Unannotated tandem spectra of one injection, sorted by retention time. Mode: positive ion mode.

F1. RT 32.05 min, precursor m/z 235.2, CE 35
**ABUNDANT, above 50% of base peak** 86.1

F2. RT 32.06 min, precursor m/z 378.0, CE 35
**ABUNDANT, above 50% of base peak** 310.0

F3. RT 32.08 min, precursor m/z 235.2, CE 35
**ABUNDANT, above 50% of base peak** 86.1

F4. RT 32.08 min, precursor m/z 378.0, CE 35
**ABUNDANT, above 50% of base peak** 309.9

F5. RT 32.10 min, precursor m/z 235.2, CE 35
**ABUNDANT, above 50% of base peak** 86.1

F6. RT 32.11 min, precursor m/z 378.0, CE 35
**ABUNDANT, above 50% of base peak** 310.0

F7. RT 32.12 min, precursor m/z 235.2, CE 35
**ABUNDANT, above 50% of base peak** 86.1

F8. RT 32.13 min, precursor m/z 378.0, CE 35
**ABUNDANT, above 50% of base peak** 310.0

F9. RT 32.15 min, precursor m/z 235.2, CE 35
**ABUNDANT, above 50% of base peak** 86.1

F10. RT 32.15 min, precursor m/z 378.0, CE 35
**ABUNDANT, above 50% of base peak** 310.0

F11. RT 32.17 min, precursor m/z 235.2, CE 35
**ABUNDANT, above 50% of base peak** 86.1

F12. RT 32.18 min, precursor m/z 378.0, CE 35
**ABUNDANT, above 50% of base peak** 310.0

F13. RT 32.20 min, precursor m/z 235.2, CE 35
**ABUNDANT, above 50% of base peak** 86.1

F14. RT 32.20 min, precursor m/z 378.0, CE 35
**ABUNDANT, above 50% of base peak** 309.9

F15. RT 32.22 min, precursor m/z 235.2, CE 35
**ABUNDANT, above 50% of base peak** 86.1

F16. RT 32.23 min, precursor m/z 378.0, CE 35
**ABUNDANT, above 50% of base peak** 310.0

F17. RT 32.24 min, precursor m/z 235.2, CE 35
**ABUNDANT, above 50% of base peak** 86.2

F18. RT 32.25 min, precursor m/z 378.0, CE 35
**ABUNDANT, above 50% of base peak** 310.0

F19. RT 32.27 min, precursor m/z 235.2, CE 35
**ABUNDANT, above 50% of base peak** 86.1

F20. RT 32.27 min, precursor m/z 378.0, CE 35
**ABUNDANT, above 50% of base peak** 310.0

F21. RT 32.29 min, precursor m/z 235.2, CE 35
**ABUNDANT, above 50% of base peak** 86.1

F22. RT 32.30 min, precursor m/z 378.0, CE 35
**ABUNDANT, above 50% of base peak** 310.0

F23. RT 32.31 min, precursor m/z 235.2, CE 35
**ABUNDANT, above 50% of base peak** 86.1

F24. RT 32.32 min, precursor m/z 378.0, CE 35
**ABUNDANT, above 50% of base peak** 310.0

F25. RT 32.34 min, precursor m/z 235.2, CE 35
**ABUNDANT, above 50% of base peak** 86.1

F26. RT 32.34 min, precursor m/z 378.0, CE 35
**ABUNDANT, above 50% of base peak** 309.9

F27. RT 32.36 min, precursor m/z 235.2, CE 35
**ABUNDANT, above 50% of base peak** 86.1

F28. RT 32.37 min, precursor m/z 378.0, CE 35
**ABUNDANT, above 50% of base peak** 310.0

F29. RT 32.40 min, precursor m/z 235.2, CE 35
**ABUNDANT, above 50% of base peak** 86.1

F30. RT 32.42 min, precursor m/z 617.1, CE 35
**ABUNDANT, above 50% of base peak** 331.2
**LESS ABUNDANT, 10-50%** 471.1
**LOW ABUNDANCE, below 10%** 309.1 589.2

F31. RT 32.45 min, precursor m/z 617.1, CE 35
**ABUNDANT, above 50% of base peak** 331.1
**LESS ABUNDANT, 10-50%** 471.1
**LOW ABUNDANCE, below 10%** 309.0 589.1

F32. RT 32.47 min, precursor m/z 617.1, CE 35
**ABUNDANT, above 50% of base peak** 331.1
**LESS ABUNDANT, 10-50%** 471.1
**LOW ABUNDANCE, below 10%** 309.1 589.1

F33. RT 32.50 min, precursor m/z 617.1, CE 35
**ABUNDANT, above 50% of base peak** 331.1
**LESS ABUNDANT, 10-50%** 471.1
**LOW ABUNDANCE, below 10%** 309.0 589.2

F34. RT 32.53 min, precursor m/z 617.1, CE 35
**ABUNDANT, above 50% of base peak** 331.1
**LESS ABUNDANT, 10-50%** 471.1
**LOW ABUNDANCE, below 10%** 309.1 589.2

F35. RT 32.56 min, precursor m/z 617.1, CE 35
**ABUNDANT, above 50% of base peak** 331.1
**LESS ABUNDANT, 10-50%** 471.1
**LOW ABUNDANCE, below 10%** 309.1 589.2

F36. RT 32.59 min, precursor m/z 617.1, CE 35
**ABUNDANT, above 50% of base peak** 331.1
**LESS ABUNDANT, 10-50%** 471.1
**LOW ABUNDANCE, below 10%** 309.1 589.2

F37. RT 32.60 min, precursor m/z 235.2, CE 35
**ABUNDANT, above 50% of base peak** 86.1

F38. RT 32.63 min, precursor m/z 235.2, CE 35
**ABUNDANT, above 50% of base peak** 86.1

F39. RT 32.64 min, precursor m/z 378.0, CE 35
**ABUNDANT, above 50% of base peak** 310.0

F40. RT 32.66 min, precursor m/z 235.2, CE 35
**ABUNDANT, above 50% of base peak** 86.1

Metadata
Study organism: Hevea brasiliensis
Acquired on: LTQ-FT (Thermo Fisher Scientific)
This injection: isolate: KDRI2022_MSR1_SSP002; organism: Hevea brasiliensis; tissue: leaf
Data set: Hevea brasiliensis leaf metabolite analysis
Accession: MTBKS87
